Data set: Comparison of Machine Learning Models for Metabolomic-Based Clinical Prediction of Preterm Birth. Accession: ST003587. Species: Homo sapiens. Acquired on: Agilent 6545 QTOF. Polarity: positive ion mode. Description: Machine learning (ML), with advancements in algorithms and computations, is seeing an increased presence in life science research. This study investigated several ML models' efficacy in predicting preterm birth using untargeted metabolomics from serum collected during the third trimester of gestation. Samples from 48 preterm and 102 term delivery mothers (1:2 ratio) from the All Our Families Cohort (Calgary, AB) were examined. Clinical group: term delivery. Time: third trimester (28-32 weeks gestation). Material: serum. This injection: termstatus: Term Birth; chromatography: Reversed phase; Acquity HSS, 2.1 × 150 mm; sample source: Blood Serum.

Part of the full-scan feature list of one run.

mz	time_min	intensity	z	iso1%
424.271	10.32	8.0e2	-	-
90.976	10.32	3.5e2	-	-
92.006	10.33	3.6e2	-	-
539.368	10.33	3.3e2	-	-
825.553	10.33	2.8e2	-	-
424.773	10.34	4.0e2	-	-
382.403	10.34	3.4e2	-	-
178.089	10.35	1.1e3	-	-
538.866	10.35	4.5e2	-	-
541.344	10.35	6.9e2	-	-
480.308	10.35	6.4e2	-	-
201.977	10.36	3.2e2	-	-
414.326	10.36	2.4e2	-	-
591.406	10.37	4.6e2	-	-
198.602	10.37	3.6e2	-	-
182.961	10.37	2.8e2	-	-
124.964	10.37	6.6e2	-	-
399.174	10.37	5.9e2	-	-
438.297	10.37	4.2e2	-	-
354.263	10.38	4.6e2	-	-
393.158	10.38	4.1e2	-	-
224.093	10.38	4.4e2	-	-
139.988	10.38	3.3e2	-	-
249.185	10.39	6.4e2	-	-
240.232	10.39	2.8e2	-	-
162.907	10.39	2.8e2	-	-
126.965	10.39	2.6e2	-	-
531.351	10.40	6.8e2	-	-
312.362	10.40	5.5e2	-	-
285.154	10.40	4.3e2	-	-
365.135	10.40	7.6e2	-	-
548.378	10.41	4.1e2	-	-
517.355	10.41	3.2e2	-	-
92.503	10.42	5.3e2	-	-
489.338	10.42	3.9e2	-	-
133.930	10.42	2.8e2	-	-
445.312	10.43	8.3e2	-	-
247.226	10.43	4.1e2	-	-
92.005	10.43	2.8e2	-	-
224.164	10.43	2.7e2	-	-
516.853	10.44	5.7e2	-	-
402.258	10.44	5.5e2	-	-
308.279	10.44	4.4e2	-	-
298.346	10.46	4.7e2	-	-
289.641	10.46	3.7e2	-	-
352.305	10.46	2.5e2	-	-
281.156	10.47	5.5e2	-	-
519.833	10.47	4.9e2	-	-
247.166	10.47	3.2e2	-	-
78.999	10.47	3.1e2	-	-
781.527	10.48	3.8e2	-	-
311.146	10.48	2.9e2	-	-
64.016	10.48	2.6e2	-	-
105.953	10.48	2.9e2	-	-
459.294	10.49	5.0e2	-	-
92.005	10.49	3.3e2	-	-
140.068	10.49	3.1e2	-	-
96.960	10.49	2.3e2	-	-
476.320	10.49	8.0e2	-	-
249.125	10.49	3.6e2	-	-
504.349	10.49	2.8e2	-	-
299.161	10.50	3.8e2	-	-
133.930	10.50	2.9e2	-	-
480.343	10.50	2.9e2	-	-
140.951	10.51	5.4e2	-	-
322.237	10.51	3.0e2	-	-
494.840	10.52	5.4e2	-	-
547.380	10.52	2.9e2	-	-
497.318	10.53	8.3e2	2	56
482.360	10.53	3.9e2	-	-
126.965	10.54	3.4e2	-	-
611.913	10.55	2.9e2	-	-
138.979	10.55	2.6e2	-	-
139.987	10.55	3.4e2	-	-
283.187	10.55	3.3e2	-	-
614.391	10.56	3.4e2	-	-
100.076	10.56	2.9e2	-	-
81.521	10.58	5.4e2	-	-
737.500	10.58	5.2e2	-	-
92.005	10.58	3.5e2	-	-
414.327	10.58	3.1e2	-	-
397.197	10.59	5.5e2	-	-
472.827	10.59	6.3e2	-	-
70.991	10.60	1.1e3	-	-
592.378	10.60	4.6e2	-	-
180.138	10.60	2.6e2	-	-
589.900	10.61	4.0e2	-	-
126.966	10.61	3.1e2	-	-
105.953	10.61	2.9e2	-	-
473.329	10.61	2.8e2	-	-
64.015	10.62	2.6e2	-	-
201.977	10.63	2.7e2	-	-
317.208	10.63	2.8e2	-	-
199.094	10.64	9.1e2	-	-
182.962	10.64	3.0e2	-	-
475.305	10.65	7.7e2	-	-
161.096	10.65	4.6e2	-	-
236.164	10.65	3.5e2	-	-
421.232	10.65	9.6e2	-	-
262.143	10.65	9.0e2	-	-
